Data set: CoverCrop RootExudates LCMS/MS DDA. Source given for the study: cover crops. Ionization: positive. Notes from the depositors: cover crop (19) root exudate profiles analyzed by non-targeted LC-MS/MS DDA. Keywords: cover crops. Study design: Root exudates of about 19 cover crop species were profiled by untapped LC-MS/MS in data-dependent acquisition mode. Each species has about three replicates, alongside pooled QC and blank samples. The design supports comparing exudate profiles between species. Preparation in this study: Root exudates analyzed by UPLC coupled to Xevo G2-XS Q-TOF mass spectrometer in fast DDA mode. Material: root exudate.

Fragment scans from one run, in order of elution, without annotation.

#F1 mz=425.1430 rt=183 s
strong (>30%): 105.0320 112.0501 114.0598 114.0711 128.0706 177.0965 177.1121 202.0868 255.1887 321.1393 328.1409 407.1741 408.2101 425.1401

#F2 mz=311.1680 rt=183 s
strong (>30%): 111.0486 229.1200
medium (5-30%): 107.0515 112.1133 125.0709 128.1181 134.1126 136.0740 143.0836 168.1193 209.1143 230.1076 235.1520 276.1979

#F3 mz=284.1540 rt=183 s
strong (>30%): 72.0444 112.1127 124.0782 132.0670 154.1239 214.1476
medium (5-30%): 82.0634 83.0887 95.0463 112.1209 113.0596 122.0998 132.0782 161.1053

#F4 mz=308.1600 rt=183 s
strong (>30%): 109.0704 122.1019 123.0774 135.0857 164.1093 202.1595 203.1183 227.1011 244.1694 290.1769 308.1612
medium (5-30%): 184.0992 226.1108 290.1913

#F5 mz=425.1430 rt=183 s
strong (>30%): 112.0507 112.0573 112.1107 114.0628 116.0752 138.0672 148.0797 193.1020 319.2082 364.2250 407.2297 408.2166 408.2414 425.1490

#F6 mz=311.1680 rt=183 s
strong (>30%): 110.0984 112.1156 116.0716 119.0915 123.0815 125.0736 136.0727 143.0947 152.0958 153.0665 212.1216 229.1161 229.1247 230.1690

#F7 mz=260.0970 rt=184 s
strong (>30%): 104.1079 107.0486 137.0587
medium (5-30%): 77.0423 81.0772 85.0706 109.0658 113.0589 113.0666 137.0681 158.1026 172.0413 178.0823 242.1724

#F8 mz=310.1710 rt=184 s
strong (>30%): 110.0975 112.1087 112.1166 122.0974 152.1440 163.0943 171.0749 192.1750 192.1859 228.1207 229.1200 253.1507 292.1944
medium (5-30%): 180.1113

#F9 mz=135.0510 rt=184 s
strong (>30%): 77.0367 91.0534 93.0583 107.0492
medium (5-30%): 67.0597 77.0429 91.0620 107.0706 115.0600 116.0717 119.0753 119.0934 120.0578 120.0819

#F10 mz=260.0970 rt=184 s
strong (>30%): 104.1083 107.0508 137.0617 178.0882
medium (5-30%): 79.0515 113.0564 148.1265 154.1222 160.0741 160.0836 174.0925 201.1063 242.1532 242.1786

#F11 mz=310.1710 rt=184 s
strong (>30%): 110.0955 112.1162 134.1060 152.1450 186.0854 192.1785 228.0963 228.1260 275.1841
medium (5-30%): 70.0682 161.0631 171.0792 210.1060 264.1953

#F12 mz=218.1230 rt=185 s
strong (>30%): 121.0869 136.0763 160.1131 174.1288 176.1447
medium (5-30%): 109.0830 121.0950 122.0963 129.0705 146.0960 148.1110 161.1202 177.1474 201.1521

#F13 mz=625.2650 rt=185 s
strong (>30%): 208.0597 307.1666
medium (5-30%): 100.1106 164.0717 207.1489 212.1284 263.1733 308.1746 325.1729 343.1828 361.1901 361.2036 607.2838 625.2692

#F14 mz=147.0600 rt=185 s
strong (>30%): 77.0382 79.0540 106.0662 120.0847 131.0701 132.0656 132.0732
medium (5-30%): 77.0501 78.0420 91.0539 101.0378 131.0583 132.0583 132.0807

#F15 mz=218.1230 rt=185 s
strong (>30%): 121.0873 136.0729 160.1132 174.1299 176.1431
medium (5-30%): 94.0663 120.0808 121.0943 136.0820 146.0951 148.1124 161.1152 177.1451 200.1523

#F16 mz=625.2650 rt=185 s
strong (>30%): 208.0604 307.1684 325.1742 361.1965
medium (5-30%): 81.0333 100.1137 164.0689 229.1634 245.1655 263.1823 308.1707 325.1881 343.1890 625.2742

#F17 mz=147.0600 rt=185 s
strong (>30%): 77.0388 106.0661 131.0606 132.0697
medium (5-30%): 79.0508 79.0550 79.0602 91.0509 106.0737 120.0824 128.0643 129.0615 133.0750 143.1276

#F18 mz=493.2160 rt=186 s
strong (>30%): 164.0704 208.0626 212.1274 307.1684
medium (5-30%): 81.0345 100.1138 130.0545 164.0795 168.1433 209.0667 261.1566 263.1742 303.1411 343.1925

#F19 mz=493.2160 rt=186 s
strong (>30%): 164.0694 208.0614 212.1286 307.1629
medium (5-30%): 81.0331 100.1112 130.0486 164.0798 207.1488 209.0704 229.1589 245.1640 263.1754 343.1859

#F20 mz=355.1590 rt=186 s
strong (>30%): 112.1141 130.0503 168.1369 194.0833 212.1265
medium (5-30%): 123.0825 164.0843 172.1292 176.0742 180.1036 208.0621 210.0772 302.1720 338.1901

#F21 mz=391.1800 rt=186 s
strong (>30%): 130.0505 208.0607 212.1274
medium (5-30%): 97.0276 100.1125 164.0708 168.1389 194.0836 229.1588 238.0683 238.0789 256.0769 307.1665 355.1866

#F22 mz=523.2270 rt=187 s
strong (>30%): 208.0633 238.0697 307.1724 337.1778 355.1863 487.2440
medium (5-30%): 100.1177 130.0504 293.1859 307.1595 308.1715 370.1078 459.2425 469.2172

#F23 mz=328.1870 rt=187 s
strong (>30%): 112.1150
medium (5-30%): 70.0662 87.0506 103.0361 107.0443 114.0544 114.0948 123.0819 134.0969 150.0922 155.0755 178.1733 282.1707 311.2042

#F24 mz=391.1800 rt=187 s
strong (>30%): 130.0504 168.1394 208.0607 212.1280
medium (5-30%): 100.1124 164.0716 194.0830 212.0932 213.1314 238.0692 238.0806 256.0825 307.1665 355.1838

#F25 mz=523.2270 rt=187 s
strong (>30%): 238.0747 307.1605 307.1757 337.1861 355.1903
medium (5-30%): 100.1170 208.0601 220.0582 337.1756 356.1922 370.1090 370.1249 487.2267 487.2458

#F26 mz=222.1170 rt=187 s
strong (>30%): 122.0977 141.0663 176.1448
medium (5-30%): 82.0635 95.0595 120.0807 121.0862 121.0930 123.0574 134.0945 135.1034 140.1066 162.1297 204.1398

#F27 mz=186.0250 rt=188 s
strong (>30%): 102.0339 104.0262 130.0289
medium (5-30%): 77.0392 79.0582 103.0517 103.0592 105.0326 128.0552 130.0663 133.0272 144.0426 158.0586 160.0396

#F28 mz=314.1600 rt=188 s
strong (>30%): 112.1124
medium (5-30%): 84.0477 89.0619 103.0390 110.0602 111.0891 123.0769 140.0780 180.1476 196.1584 220.1093 233.1283 297.1373 314.1563

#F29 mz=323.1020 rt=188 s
strong (>30%): 159.0642 164.1067 182.1155 189.0713 220.1296 241.0798 249.0919 293.1159 306.2062
medium (5-30%): 145.0201 156.1079 175.0713 195.1014 235.1486

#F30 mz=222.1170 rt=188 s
strong (>30%): 122.0972 141.0658 176.1438
medium (5-30%): 82.0653 120.0777 120.0867 121.0888 134.0961 135.1047 140.1055 146.0992 148.1155 176.1548 204.1386

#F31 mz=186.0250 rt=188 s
strong (>30%): 102.0347 104.0238 104.0302 130.0273
medium (5-30%): 77.0387 103.0560 105.0327 115.0568 130.0641 142.0618 144.0474 158.0621 160.0400 171.1081

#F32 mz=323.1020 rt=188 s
strong (>30%): 109.0651 143.0311 189.0702 195.1013 195.1110 224.1302 305.1601 306.1774
medium (5-30%): 112.1120 159.0650 163.0643 226.1135 249.0944 263.1137

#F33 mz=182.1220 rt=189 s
strong (>30%): 97.9696 107.0870 108.0768 108.0822 124.1125 145.0150
medium (5-30%): 91.0542 91.0605 106.0658 109.0629 117.0366 122.0974 123.0915 152.0655

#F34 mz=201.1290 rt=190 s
strong (>30%): 83.0860 112.1129
medium (5-30%): 84.0508 100.1131 102.0518 102.0585 113.1207 128.0501 129.0745 145.0891 157.0676 157.0870 158.0943 159.1047

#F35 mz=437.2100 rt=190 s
strong (>30%): 280.1632 292.1641
medium (5-30%): 177.1048 178.0629 281.1438 281.1576 282.1389 293.1546 336.1848 380.2140 391.1600 393.2132 419.2441 420.1988

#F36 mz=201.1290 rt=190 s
strong (>30%): 83.0879 112.1122
medium (5-30%): 95.0544 130.0677 133.0968 143.0887 144.0875 146.0591 146.0678 156.1085 173.1053 174.0903 184.1235 186.1149

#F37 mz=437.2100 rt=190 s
strong (>30%): 280.1642 292.1632
medium (5-30%): 114.0883 119.0564 120.0814 187.1097 189.1211 292.1795 293.1494 293.1686 317.0914 318.1756 338.1525 378.2053

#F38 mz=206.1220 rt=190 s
strong (>30%): 121.0901 122.0969 148.1127
medium (5-30%): 85.0653 106.0663 107.0717 120.0811 123.0996 134.0980 135.1059 146.0945 149.1162
weak (<5%): 159.1049

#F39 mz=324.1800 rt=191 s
strong (>30%): 112.1133 130.0493 164.1091 195.1045 224.1287 242.1151
medium (5-30%): 86.0619 135.0810 143.0359 162.0592 164.1017 168.1376 253.1903 324.1799

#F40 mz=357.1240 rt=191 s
strong (>30%): 114.0916 227.1752 228.1599 245.1857
medium (5-30%): 100.1133 112.1133 132.1033 195.0980 209.1631 209.1733 214.1414 322.2565 340.2582 341.2440

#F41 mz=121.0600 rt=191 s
strong (>30%): 77.0394 79.0542 91.0558 106.0633 106.0703
medium (5-30%): 78.0442 79.0617 81.0682 92.0510 93.0715 94.0654 103.0520 107.0756 119.0828

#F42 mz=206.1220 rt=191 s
strong (>30%): 121.0876 122.0967 148.1125
medium (5-30%): 85.0662 107.0610 120.0804 133.0901 134.0962 135.1036 149.1183
weak (<5%): 105.0677 107.0792 108.0458 160.1200

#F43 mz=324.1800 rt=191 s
strong (>30%): 81.0354 112.1132 130.0457 130.0549 135.0847 143.0343 164.1084 195.1044 212.1330 224.1279 253.1884
medium (5-30%): 137.0706 164.0728 168.1412

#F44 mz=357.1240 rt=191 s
strong (>30%): 114.0912 227.1751 228.1605
medium (5-30%): 96.0811 100.0748 100.1141 112.1110 195.0996 209.1669 214.1451 245.1846 245.1961 340.2562 341.2402

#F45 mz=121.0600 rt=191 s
strong (>30%): 77.0396 79.0558 91.0561 106.0647
medium (5-30%): 79.0506 92.0541 93.0564 103.0520 104.0500 105.0579 105.0717 107.0757
weak (<5%): 80.0485 119.0842

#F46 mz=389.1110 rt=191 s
strong (>30%): 160.0424
medium (5-30%): 113.0594 114.0382 130.0479 142.0338 148.0421 168.0652 242.0866
weak (<5%): 84.0491 130.0575 139.0761 161.0444 188.0395

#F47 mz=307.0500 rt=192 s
strong (>30%): 108.0798 112.1106 130.0493 130.0626 134.0597 136.0740 162.0529 180.0632 208.0583 208.0946 208.1064 225.0881 226.1122 290.1938

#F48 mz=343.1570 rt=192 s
strong (>30%): 130.0522 212.1292
medium (5-30%): 81.0337 86.0596 112.1132 114.0914 162.0599 164.0688 168.1369 172.1140 182.0468 182.0824 200.1624 208.0598

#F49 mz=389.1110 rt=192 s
strong (>30%): 160.0430
medium (5-30%): 84.0447 113.0606 114.0361 130.0509 142.0344 148.0423 168.0659 242.0844
weak (<5%): 129.0376 200.0735

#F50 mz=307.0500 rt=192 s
strong (>30%): 130.0513 208.0623
medium (5-30%): 81.0359 112.1109 134.0625 147.0879 150.0897 162.0546 191.0748 192.1072 212.1297 225.0955 226.1201 290.1720

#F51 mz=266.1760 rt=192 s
strong (>30%): 110.0973 121.0659 152.1436 185.0930 192.1765
medium (5-30%): 108.0809 115.0769 125.0705 139.0859 149.0600 152.1527 155.0871 167.0829 208.1709

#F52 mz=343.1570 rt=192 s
strong (>30%): 130.0517 168.1388
medium (5-30%): 81.0337 100.1105 112.1144 114.0904 114.1008 123.0817 136.0763 164.0687 198.0799 208.0613 212.1261 212.1351

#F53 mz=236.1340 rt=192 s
strong (>30%): 121.0903 155.0828 162.1292
medium (5-30%): 95.0857 108.0797 109.0770 120.0870 122.0956 136.0796 160.1091 160.1170 164.1056 164.1139 218.1542

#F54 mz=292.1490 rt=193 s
strong (>30%): 91.0576 111.0787 192.0656 210.0788 210.0868
medium (5-30%): 122.0944 122.1059 123.0804 164.0772 186.1282 211.1546 256.1682 275.1491 292.1450

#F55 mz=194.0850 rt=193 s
strong (>30%): 112.0388
medium (5-30%): 80.0542 91.0560 95.0593 106.0622 107.0525 107.0844 112.0491 113.0410 122.0935 132.0801 138.0713 149.0853 152.1060

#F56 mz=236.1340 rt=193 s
strong (>30%): 162.1271
medium (5-30%): 96.0824 108.0829 121.0825 121.0897 122.0960 146.0934 147.1050 148.0780 155.0818 160.1143 164.1044 164.1134 218.1556

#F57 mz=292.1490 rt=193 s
strong (>30%): 91.0560 111.0808 113.0595 122.0964 123.0819 153.0906 174.0558 210.0770 210.0879 210.1118
medium (5-30%): 147.0987 152.1087 162.1257 274.1801

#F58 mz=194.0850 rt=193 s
strong (>30%): 112.0391
medium (5-30%): 83.0612 91.0553 93.0706 94.0686 95.0622 95.0664 132.0828 135.0443 135.0873 135.1031 148.0745 152.1062 194.0886

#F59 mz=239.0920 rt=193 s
strong (>30%): 123.0822 136.0751
medium (5-30%): 91.0558 93.0579 108.0778 111.0784 111.0845 112.1174 114.0911 122.0998 137.0817 139.0963 145.0685 222.1847

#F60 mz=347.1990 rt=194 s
strong (>30%): 80.0544 139.1158 162.0948 214.1558 214.1640 220.0968 242.1400 266.1020 266.1474 315.2004 347.2016
medium (5-30%): 160.0751 198.1601 248.1249

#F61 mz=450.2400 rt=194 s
strong (>30%): 393.2462 405.2461 407.2668
medium (5-30%): 112.1106 125.0671 177.1082 207.1109 237.1292 274.1508 394.2505 401.2914 406.2494 407.2935 433.2994

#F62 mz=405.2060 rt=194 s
strong (>30%): 112.1132 128.0889 150.0982 175.1159 177.0971 177.1036 193.1268 259.1151 262.1397 262.1676 294.1342 387.2132 387.2292 405.2114

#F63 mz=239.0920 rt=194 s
strong (>30%): 95.0601 114.0936 123.0782 136.0749 222.1841
medium (5-30%): 108.0813 109.0737 111.0817 112.1147 119.0874 120.0890 122.1014 139.0882 164.1082

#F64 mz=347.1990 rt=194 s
strong (>30%): 112.1117 121.0350 143.0894 155.1129 162.0930 170.1484 185.0394 202.0876 219.1516 248.1367 255.1533 307.0843 315.2029 330.1691

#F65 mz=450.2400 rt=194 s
strong (>30%): 393.2496 405.2486 407.2650
medium (5-30%): 112.1149 178.0967 222.1319 294.1804 306.1708 378.1947 394.2355 394.2572 405.1363 406.2663 432.1521

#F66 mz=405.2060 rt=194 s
strong (>30%): 96.0587 112.1135 118.0482 160.0741 162.0788 173.1065 177.0979 202.0881 225.0923 316.1848 387.2212 388.1748 388.2400 405.2062

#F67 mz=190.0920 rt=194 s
strong (>30%): 120.0824 132.0821 146.0970 147.1037 148.1123 162.0936
medium (5-30%): 108.0780 115.0526 117.0757 121.0915 130.0665 134.0956 144.0845 149.1167

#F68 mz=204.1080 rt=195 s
strong (>30%): 160.1149 162.1283
medium (5-30%): 121.0898 134.0979 145.0856 146.0950 147.1043 148.0560 148.1088 159.0842 161.1210 163.1303 176.1101 186.1310

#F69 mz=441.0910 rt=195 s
strong (>30%): 112.1125 261.1446 423.2321 424.2114
medium (5-30%): 104.1122 121.0857 151.0796 211.1818 214.1492 234.1202 291.1365 364.2366 423.2827 424.2384

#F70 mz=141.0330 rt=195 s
strong (>30%): 95.0658 115.0536
medium (5-30%): 68.9853 77.0420 79.0558 81.0440 88.0385 95.0553 96.0686 114.0372 114.0464 123.0592 139.0559
weak (<5%): 98.0974

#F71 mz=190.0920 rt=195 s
strong (>30%): 146.0956 147.1055 148.1110 162.0914
medium (5-30%): 105.0681 120.0808 121.0877 129.0708 132.0840 133.0800 148.1215 162.1015 172.1104 188.1049

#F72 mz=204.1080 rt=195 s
strong (>30%): 146.0966 160.1111 162.1284
medium (5-30%): 113.0425 120.0807 127.0540 145.0908 147.0614 147.1043 148.0817 160.1198 161.1214 176.1032 186.1334

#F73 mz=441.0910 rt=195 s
strong (>30%): 100.1156 104.1061 112.1128 128.0681 130.0494 160.0700 183.1510 249.0380 252.0954 341.6635 343.1894 380.2086 424.1840 424.2044

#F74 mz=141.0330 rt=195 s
strong (>30%): 95.0544 95.0635 115.0534
medium (5-30%): 81.0515 83.0580 83.0639 89.0433 94.0577 96.0700 114.0408 114.0509 116.0578 116.0624 139.0522

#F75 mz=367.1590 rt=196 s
strong (>30%): 112.1139 121.0406 161.0970 253.1543 264.1180 268.1226 349.1579
medium (5-30%): 117.0603 163.0769 179.0400 223.1438 267.1924 295.1823 350.1701

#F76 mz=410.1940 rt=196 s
strong (>30%): 112.1154 119.0572 135.0795 380.2169 410.1956
medium (5-30%): 110.0691 137.1033 237.1300 252.1478 267.1879 375.1628 381.2269 392.2184 393.1650

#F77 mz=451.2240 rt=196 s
strong (>30%): 407.2576 407.2714 435.2181
medium (5-30%): 102.0603 112.1116 114.0629 126.1346 162.1032 215.1257 216.1284 236.1343 394.2318 394.2526 408.2607

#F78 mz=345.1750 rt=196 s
strong (>30%): 109.0640 112.1130 114.0946 135.0818 142.0854 144.0773 157.0570 175.0879 177.0944 183.0674 187.1145 226.1479 244.1639 263.1144

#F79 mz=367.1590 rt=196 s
strong (>30%): 112.1141 121.0401 148.1130 191.1105 239.1393
medium (5-30%): 109.0730 123.0783 135.0764 176.1183 196.0540 271.1291 285.1568 332.1440 367.1634

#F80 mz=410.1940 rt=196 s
strong (>30%): 135.0859 266.1836 380.2143 380.2274 410.1880
medium (5-30%): 112.1184 114.0701 168.0647 184.0626 250.1435 266.2024 375.2270 392.2128 393.1906

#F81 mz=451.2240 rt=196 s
strong (>30%): 407.2610
medium (5-30%): 120.0804 167.0893 215.1555 297.1344 299.1497 324.2139 340.8230 394.2455 403.2888 408.2570 408.2750 433.2028 434.2172

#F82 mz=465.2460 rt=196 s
strong (>30%): 393.2492 405.2517
medium (5-30%): 112.1157 128.0828 185.0474 251.1308 291.0482 312.2074 350.2368 394.2557 406.2576 425.1497 447.2531 448.2445

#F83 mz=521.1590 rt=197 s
strong (>30%): 208.0605 467.1530
medium (5-30%): 148.0448 160.0406 162.0544 278.1447 293.0997 304.2113 359.1715 372.1154 437.2428 468.1404 503.1898 504.1712

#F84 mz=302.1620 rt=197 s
strong (>30%): 104.1069 107.0489 112.1129 143.1237 147.0399 174.0917 194.1549 203.0895 213.1099 220.0943 220.1055 225.0973 284.1806 302.1642

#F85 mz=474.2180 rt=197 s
strong (>30%): 86.0998 98.0574 105.0300 112.1156 194.1529 201.1229 229.1166 242.1440 257.1256 303.2065 358.1058 363.1930 387.2631 474.2201

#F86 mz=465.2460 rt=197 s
strong (>30%): 393.2465 394.2559 425.1454
medium (5-30%): 109.1069 156.0798 169.1294 209.0984 243.1551 249.1746 394.2392 405.2386 405.2587 448.1848 448.2216

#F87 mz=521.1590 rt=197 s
strong (>30%): 208.0610
medium (5-30%): 130.0502 148.0641 160.0461 260.1031 292.1297 309.1477 370.2134 378.1668 415.2008 446.1721 467.1529 503.1584 505.3088

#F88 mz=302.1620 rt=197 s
strong (>30%): 112.1123 112.1193 114.0900 176.9657 178.0891 204.0418 204.1049 211.1466 220.0993 220.9528 244.1621 256.1190 284.1863
medium (5-30%): 86.0983

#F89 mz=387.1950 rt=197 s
strong (>30%): 160.0732 177.0994 193.1231 211.1335
medium (5-30%): 76.0515 81.0364 95.0489 118.0497 147.1174 157.1051 175.1126 206.1213 286.1761 370.2086

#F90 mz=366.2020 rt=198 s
strong (>30%): 123.0823 126.0548 239.1352 253.1574
medium (5-30%): 83.0839 112.1109 112.1216 120.0807 133.0660 180.1033 210.1243 248.1664 348.2070 348.2320

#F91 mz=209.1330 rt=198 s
strong (>30%): 109.0807 110.0580 127.0861
medium (5-30%): 81.0440 83.0894 91.0526 98.0598 109.0733 110.0994 112.1115 127.0955 128.0953 135.0798 192.1449
